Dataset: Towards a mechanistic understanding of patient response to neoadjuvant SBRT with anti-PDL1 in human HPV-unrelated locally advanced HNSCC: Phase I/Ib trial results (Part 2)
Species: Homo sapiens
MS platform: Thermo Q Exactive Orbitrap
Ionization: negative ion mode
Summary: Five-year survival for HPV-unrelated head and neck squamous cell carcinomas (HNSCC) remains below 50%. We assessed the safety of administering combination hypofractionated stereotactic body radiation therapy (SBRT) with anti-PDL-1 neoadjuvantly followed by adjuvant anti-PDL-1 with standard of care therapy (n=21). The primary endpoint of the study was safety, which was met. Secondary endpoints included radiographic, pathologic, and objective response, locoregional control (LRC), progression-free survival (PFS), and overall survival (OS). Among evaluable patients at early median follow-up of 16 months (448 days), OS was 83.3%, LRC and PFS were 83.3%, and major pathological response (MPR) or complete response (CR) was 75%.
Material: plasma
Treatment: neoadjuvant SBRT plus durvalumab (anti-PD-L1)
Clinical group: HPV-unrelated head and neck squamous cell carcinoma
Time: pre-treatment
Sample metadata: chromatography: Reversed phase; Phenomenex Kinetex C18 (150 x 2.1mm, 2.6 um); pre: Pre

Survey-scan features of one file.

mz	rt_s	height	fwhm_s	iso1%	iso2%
150.041	156	1.4e4	6	-	-
214.048	156	1.4e4	3	-	-
228.063	156	1.4e4	6	-	-
122.054	156	1.3e4	6	-	-
817.579	157	3.9e4	14	-	-
819.592	157	2.2e4	15	-	-
127.016	157	2.0e4	6	-	-
170.071	157	2.0e4	9	-	-
145.022	157	1.8e4	5	-	-
279.111	157	1.6e4	3	-	-
117.032	157	1.5e4	7	-	-
249.064	157	1.5e4	5	-	-
198.065	157	1.4e4	9	-	-
803.564	157	1.4e4	6	-	-
187.098	157	1.4e4	3	-	-
193.051	157	1.3e4	8	-	-
111.055	158	1.0e4	4	-	-
241.217	159	2.0e4	5	-	-
143.018	159	1.7e4	7	-	-
179.023	159	1.7e4	12	-	-
88.005	159	1.4e4	3	-	-
91.005	159	1.3e4	5	-	-
236.057	159	1.3e4	6	-	-
124.027	159	1.2e4	3	-	-
109.027	159	1.2e4	3	-	-
131.023	159	1.1e4	6	-	-
179.020	159	1.3e4	4	-	-
122.071	159	1.1e4	4	-	-
557.496	160	8.0e4	2	39	-
323.189	160	3.3e4	2	-	-
189.060	160	1.0e4	3	-	-
228.064	161	1.3e4	8	-	-
329.248	161	1.5e5	2	-	-
349.205	163	1.4e5	2	19	-
299.223	163	9.4e4	2	-	-
835.534	163	2.1e4	4	-	-
366.268	163	1.9e4	10	-	-
843.595	163	1.8e4	4	-	-
265.148	163	1.6e4	8	-	-
215.104	163	1.6e4	15	-	-
443.241	163	1.6e4	4	-	-
762.584	163	1.6e4	11	-	-
792.531	163	1.5e4	3	-	-
377.300	163	1.5e4	4	-	-
278.116	163	1.4e4	5	-	-
135.944	163	1.3e4	5	-	-
87.007	163	1.1e4	4	-	-
861.550	163	3.7e4	5	65	-
121.028	163	3.1e4	4	-	-
747.566	163	1.7e4	4	-	-
141.016	163	1.3e4	2	-	-
417.341	163	1.1e4	3	-	-
844.606	163	3.7e4	13	-	-
819.594	163	2.3e4	5	-	-
830.591	163	2.1e4	16	-	-
803.563	163	1.6e4	4	-	-
828.576	163	1.4e4	4	-	-
449.294	163	1.4e4	3	-	-
866.590	163	1.4e4	3	-	-
377.290	163	1.2e4	4	-	-
166.061	163	1.1e4	5	-	-
192.052	163	1.1e4	2	-	-
179.020	164	1.2e4	5	-	-
453.270	164	1.0e4	2	-	-
256.236	164	1.3e4	12	-	-
845.609	165	1.8e4	12	-	-
840.574	165	1.7e4	4	-	-
168.019	165	1.7e4	7	-	-
149.082	165	1.6e4	13	-	-
241.047	165	1.6e4	3	-	-
255.100	165	1.5e4	5	-	-
195.054	165	1.3e4	5	-	-
187.098	165	1.2e4	3	-	-
261.064	166	1.3e4	3	-	-
164.057	166	1.3e4	5	-	-
375.220	166	1.7e5	2	24	-
315.209	166	1.4e5	2	-	-
134.893	166	1.3e5	2	-	-
136.890	166	3.8e4	3	-	-
187.045	167	1.3e4	4	-	-
329.248	167	5.7e4	2	-	-
445.332	167	3.0e4	4	-	-
124.026	167	1.5e4	6	-	-
816.576	168	7.6e4	4	-	-
868.606	168	2.5e4	4	56	-
845.609	168	2.2e4	3	-	-
840.576	168	1.8e4	2	-	-
762.585	168	1.7e4	3	-	-
864.576	168	1.6e4	3	-	-
284.267	168	1.4e4	3	-	-
803.564	169	1.5e4	3	-	-
843.594	169	1.3e4	4	-	-
747.566	169	1.3e4	2	-	-
166.025	169	1.3e4	3	-	-
131.060	169	1.1e4	3	-	-
186.030	169	1.7e4	6	-	-
133.003	169	1.5e4	13	-	-
193.051	169	1.4e4	4	-	-
188.045	169	1.3e4	2	-	-
162.053	169	1.2e4	4	-	-
141.016	170	1.4e4	4	-	-
214.109	171	1.2e4	4	-	-
127.016	171	1.4e4	6	-	-
305.248	172	1.6e5	2	-	-
114.008	173	7.6e4	12	-	-
104.000	173	1.6e4	4	-	-
203.068	173	1.4e4	6	-	-
110.023	173	1.3e4	5	-	-
91.005	173	1.1e4	2	-	-
193.039	174	1.8e4	7	-	-
137.009	174	1.5e4	4	-	-
197.065	174	1.1e4	4	-	-
195.054	174	1.4e4	6	-	-
173.070	174	1.4e4	4	-	-
191.020	174	1.3e4	7	-	-
198.065	174	1.2e4	5	-	-
120.032	174	1.2e4	3	-	-
126.008	175	1.4e4	11	-	-
173.029	175	1.2e4	5	-	-
136.998	175	1.1e4	8	-	-
136.890	176	2.9e4	8	-	-
72.992	176	2.2e4	12	-	-
110.043	176	2.0e4	10	-	-
840.575	176	1.9e4	6	-	-
254.116	176	1.8e4	5	-	-
276.100	176	1.6e4	5	-	-
166.025	176	1.3e4	3	-	-
221.121	176	2.3e4	10	-	-
509.361	177	2.2e4	3	-	-
215.104	177	1.9e4	8	-	-
170.071	177	1.6e4	6	-	-
176.093	177	1.6e4	4	-	-
149.082	177	2.1e4	11	-	-
260.069	177	1.9e4	9	-	-
331.264	178	1.4e5	2	-	-
226.061	178	2.3e4	9	-	-
137.009	178	2.1e4	5	-	-
127.016	178	1.9e4	4	-	-
186.030	178	1.7e4	5	-	-
253.217	178	5.2e4	2	-	-
519.390	178	4.2e4	9	-	-
452.278	178	3.2e4	7	-	-
155.001	178	3.1e4	18	-	-
478.293	178	2.4e4	6	-	-
804.575	178	2.4e4	12	-	-
174.049	178	2.3e4	7	-	-
366.268	178	1.9e4	6	-	-
449.294	178	1.9e4	4	-	-
845.608	178	1.8e4	8	-	-
181.015	178	1.7e4	3	-	-
830.591	179	2.0e4	12	-	-
187.081	179	1.9e4	27	-	-
148.070	179	1.9e4	5	-	-
191.093	179	1.7e4	12	-	-
164.056	179	1.7e4	8	-	-
162.017	179	2.5e4	7	-	-
174.005	179	2.1e4	10	-	-
278.116	179	1.9e4	12	-	-
145.022	179	1.9e4	20	-	-
152.009	179	1.9e4	12	-	-
228.063	179	1.8e4	11	-	-
122.054	179	1.7e4	17	-	-
277.095	179	1.7e4	4	-	-
238.073	179	1.6e4	5	-	-
192.052	179	1.7e4	16	-	-
127.016	180	2.4e4	2	-	-
157.027	180	2.5e4	15	-	-
194.021	180	2.4e4	9	-	-
253.084	180	2.3e4	16	-	-
91.005	180	2.1e4	10	-	-
114.018	181	2.2e4	7	-	-
122.022	181	2.1e4	4	-	-
134.018	181	2.1e4	14	-	-
180.018	181	2.0e4	6	-	-
212.021	181	1.8e4	3	-	-
231.042	181	1.8e4	7	-	-
325.184	182	2.1e4	4	-	-
226.061	182	2.0e4	5	-	-
276.100	182	1.8e4	4	-	-
189.060	182	1.7e4	3	-	-
311.295	182	6.9e4	3	-	-
193.051	182	2.1e4	11	-	-
265.148	182	1.5e4	2	-	-
131.023	183	1.9e4	5	-	-
170.071	183	1.6e4	3	-	-
154.027	184	1.1e5	14	-	-
198.061	184	2.9e4	6	-	-
230.068	184	2.5e4	16	-	-
166.040	184	1.9e4	3	-	-
215.057	184	1.9e4	6	-	-
197.065	184	1.8e4	8	-	-
247.048	184	1.8e4	3	-	-
203.068	184	1.6e4	6	-	-
120.032	184	1.6e4	5	-	-
226.048	184	2.7e4	12	-	-
247.073	184	2.4e4	13	-	-
198.029	184	1.9e4	11	-	-
205.026	184	1.8e4	3	-	-
87.007	184	1.7e4	7	-	-
141.029	185	2.5e4	3	-	-
178.049	185	2.3e4	14	-	-
178.036	185	2.0e4	3	-	-
374.281	185	8.3e4	2	-	-
134.893	186	1.1e5	5	-	-
417.340	186	6.5e4	2	-	-
291.210	186	6.1e4	1	-	-
367.261	186	3.7e4	21	-	-
103.029	186	2.3e4	3	-	-
126.008	186	2.2e4	9	-	-
215.104	186	2.0e4	3	-	-
189.060	186	1.9e4	2	-	-
114.008	186	9.6e4	9	-	-
85.003	186	4.7e4	42	-	-
72.992	186	3.2e4	7	-	-
92.013	186	3.1e4	10	-	-
131.023	186	3.0e4	5	-	-
104.000	186	2.7e4	5	-	-
276.100	186	2.4e4	2	-	-
88.005	186	2.4e4	5	-	-
110.023	186	2.3e4	2	-	-
192.052	186	2.2e4	4	-	-
148.070	186	2.1e4	2	-	-
537.488	187	1.3e5	2	37	-
160.910	187	2.3e4	6	-	-
79.016	187	9.9e4	46	-	-
124.998	187	3.0e4	20	-	-
172.070	187	2.9e4	24	-	-
173.070	187	2.8e4	15	-	-
174.017	187	2.7e4	17	-	-
188.033	187	2.5e4	16	-	-
377.236	188	1.7e5	3	27	-
146.022	188	1.5e5	47	-	-
132.006	188	1.0e5	42	-	-
224.068	188	9.4e4	39	-	-
80.024	188	8.5e4	43	-	-
400.297	188	7.4e4	2	-	-
196.050	188	5.9e4	45	-	-
220.037	188	4.8e4	38	-	-
136.890	188	4.5e4	6	-	-
159.041	188	4.1e4	46	-	-
263.080	188	3.7e4	24	-	-
220.062	188	3.7e4	25	-	-
185.070	188	3.5e4	42	-	-
379.296	188	3.4e4	2	-	-
226.060	188	3.2e4	37	-	-
231.042	188	2.8e4	8	-	-
203.068	188	2.5e4	13	-	-
175.049	188	2.3e4	4	-	-
170.059	188	2.3e4	3	-	-
137.009	188	2.2e4	7	-	-
124.026	188	2.1e4	16	-	-
147.049	188	2.1e4	4	-	-
174.005	188	1.9e4	3	-	-
207.042	188	1.6e5	38	-	-
211.037	188	1.0e5	38	-	-
215.068	188	8.0e4	44	-	-
210.053	188	7.8e4	38	-	-
234.053	188	7.4e4	36	-	-
229.047	188	7.2e4	4	-	-
248.069	188	6.9e4	41	-	-
240.063	188	5.7e4	44	-	-
197.021	188	4.3e4	45	-	-
275.080	188	3.8e4	36	-	-
261.064	188	3.8e4	28	-	-
228.063	188	2.8e4	8	-	-
262.048	188	2.7e4	7	-	-
254.043	188	2.7e4	2	-	-
277.095	188	2.5e4	8	-	-
122.022	188	2.4e4	7	-	-
145.059	188	2.4e4	3	-	-
214.060	188	2.2e4	3	-	-
164.057	188	2.1e4	3	-	-
186.053	188	2.1e4	10	-	-
238.073	188	2.0e4	4	-	-
265.059	188	1.9e4	2	-	-
192.031	188	8.4e4	38	-	-
176.045	188	4.5e4	48	-	-
199.049	188	3.8e4	44	-	-
169.034	188	3.6e4	19	-	-
180.018	188	3.3e4	11	-	-
237.064	188	2.4e4	5	-	-
186.030	188	2.2e4	3	-	-
443.356	189	3.7e4	2	-	-
145.022	189	2.7e4	11	-	-
602.346	190	3.9e4	8	-	-
170.071	190	2.3e4	4	-	-
265.148	191	3.1e4	10	-	-
253.048	191	2.5e4	5	-	-
817.579	191	2.6e4	3	-	-
127.016	191	2.9e4	8	-	-
205.026	191	2.2e4	4	-	-
155.023	192	1.4e5	48	-	-
212.057	192	1.3e5	38	-	-
173.033	192	9.0e4	39	-	-
199.062	192	5.9e4	39	-	-
246.053	192	5.3e4	37	-	-
267.233	192	4.7e4	2	-	-
241.047	192	4.6e4	39	-	-
197.034	192	4.2e4	34	-	-
247.073	192	4.2e4	36	-	-
249.089	192	3.9e4	44	-	-
162.049	192	3.8e4	48	-	-
211.049	192	3.7e4	32	-	-
179.023	192	3.6e4	46	-	-
105.027	192	3.5e4	15	-	-
211.062	192	3.5e4	21	-	-
196.038	192	3.1e4	17	-	-
279.111	192	2.9e4	4	-	-
291.075	192	2.6e4	3	-	-
251.080	192	2.4e4	7	-	-
268.095	192	2.0e4	3	-	-
150.030	192	1.6e5	51	-	-
237.089	192	1.2e5	38	-	-
120.043	192	6.8e4	45	-	-
105.008	192	6.4e4	31	-	-
160.033	192	5.8e4	34	-	-
226.073	192	5.5e4	43	-	-
152.045	192	5.3e4	44	-	-
264.100	192	5.2e4	35	-	-
173.065	192	5.2e4	35	-	-
266.079	192	4.7e4	36	-	-
311.168	192	4.6e4	24	-	-
195.067	192	4.6e4	39	-	-
208.050	192	4.0e4	46	-	-
226.048	192	3.8e4	37	-	-
288.778	192	3.7e4	7	-	-
117.032	192	3.5e4	21	-	-
188.033	192	3.2e4	17	-	-
126.008	192	3.1e4	28	-	-
114.018	192	3.0e4	4	-	-
150.049	192	2.6e4	3	-	-
189.060	192	2.5e4	5	-	-
94.028	192	2.5e4	3	-	-
818.590	192	2.3e4	3	-	-
180.030	193	1.6e5	38	-	-
194.046	193	1.4e5	38	-	-
128.024	193	1.1e5	42	-	-
197.046	193	8.2e4	37	-	-
121.003	193	8.1e4	42	-	-
233.058	193	5.1e4	37	-	-
181.039	193	4.6e4	42	-	-
127.016	193	3.4e4	3	-	-
247.048	193	3.0e4	22	-	-
129.044	193	2.8e4	20	-	-
278.116	193	2.7e4	10	-	-
185.057	194	1.6e5	38	-	-
223.073	194	1.6e5	46	-	-
183.030	194	1.6e5	39	-	-
82.016	194	1.6e5	46	-	-
175.025	194	1.6e5	48	-	-
133.998	194	1.5e5	37	-	-
185.046	194	1.5e5	39	-	-
162.041	194	1.5e5	49	-	-
148.025	194	1.4e5	50	-	-
129.032	194	1.4e5	44	-	-
225.052	194	1.4e5	43	-	-
154.027	194	1.4e5	24	-	-
114.008	194	1.4e5	11	-	-
199.036	194	1.4e5	49	-	-
123.019	194	1.4e5	52	-	-
79.029	194	1.4e5	42	-	-
190.036	194	1.3e5	50	-	-
227.068	194	1.3e5	38	-	-
171.041	194	1.3e5	47	-	-
148.014	194	1.3e5	50	-	-
222.053	194	1.2e5	38	-	-
181.051	194	1.2e5	37	-	-
210.078	194	1.2e5	43	-	-
236.069	194	1.1e5	38	-	-
119.047	194	1.1e5	46	-	-
91.012	194	1.1e5	42	-	-
161.009	194	1.1e5	47	-	-
202.036	194	1.0e5	45	-	-
160.038	194	1.0e5	42	-	-
196.026	194	1.0e5	38	-	-
149.009	194	9.9e4	22	-	-
208.062	194	9.4e4	46	-	-
239.068	194	9.0e4	38	-	-
172.038	194	8.5e4	33	-	-
133.027	194	8.3e4	42	-	-
201.052	194	8.2e4	49	-	-
235.073	194	8.0e4	39	-	-
129.019	194	7.9e4	47	-	-
206.046	194	7.8e4	38	-	-
187.049	194	7.7e4	41	-	-
123.006	194	7.7e4	41	-	-
237.053	194	7.6e4	38	-	-
204.052	194	7.2e4	47	-	-
115.029	194	7.2e4	39	-	-
171.054	194	7.0e4	22	-	-
158.059	194	6.9e4	39	-	-
187.036	194	6.9e4	39	-	-
215.032	194	6.8e4	43	-	-
188.020	194	6.6e4	48	-	-
238.048	194	6.6e4	37	-	-
214.036	194	6.3e4	39	-	-
216.052	194	6.3e4	41	-	-
173.057	194	5.9e4	39	-	-
262.084	194	5.4e4	19	-	-
201.041	194	5.4e4	48	-	-
